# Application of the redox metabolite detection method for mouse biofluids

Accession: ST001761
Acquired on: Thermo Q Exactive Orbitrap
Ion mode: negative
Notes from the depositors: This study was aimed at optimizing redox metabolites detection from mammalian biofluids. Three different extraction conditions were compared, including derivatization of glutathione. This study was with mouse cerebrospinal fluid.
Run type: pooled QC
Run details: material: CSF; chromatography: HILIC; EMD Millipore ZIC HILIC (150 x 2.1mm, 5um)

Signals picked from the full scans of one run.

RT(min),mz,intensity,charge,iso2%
10.93,307.048,6.5e4,-,-
10.93,279.053,5.8e4,-,-
10.93,496.956,4.7e4,-,-
10.93,207.023,4.5e4,-,-
10.93,352.041,4.5e4,-,-
10.93,135.017,4.4e4,-,-
10.93,172.143,3.9e4,-,-
10.93,127.076,3.9e4,-,-
10.93,244.970,3.5e4,-,-
10.95,391.033,3.5e5,-,-
10.95,480.983,1.8e5,-,-
10.95,426.937,1.3e5,-,-
10.95,390.037,9.7e4,-,-
10.97,790.942,6.1e5,1,-
10.97,602.988,4.2e5,1,8
10.97,152.989,3.2e5,-,-
10.97,135.025,2.8e5,-,-
10.97,259.984,2.7e5,-,-
10.97,368.009,2.3e5,1,8
10.97,104.035,2.0e5,-,-
10.97,363.069,1.8e5,1,-
10.97,138.986,1.7e5,-,-
10.97,260.993,1.4e5,-,-
10.97,474.964,1.2e5,-,-
10.97,425.039,1.2e5,-,-
10.97,365.084,1.2e5,1,-
10.97,579.964,1.2e5,-,-
10.97,276.987,1.0e5,-,-
10.97,321.985,1.0e5,-,-
10.97,229.986,8.9e4,-,-
10.97,350.976,7.3e4,-,-
10.97,682.992,7.2e4,-,-
10.97,309.992,6.0e4,-,-
10.97,473.170,5.0e4,1,-
10.97,364.991,4.5e4,1,-
10.97,154.996,4.4e4,-,-
10.97,624.971,4.1e4,-,-
10.97,365.975,3.9e4,-,-
11.00,176.020,1.8e5,-,-
11.00,92.022,6.1e4,-,-
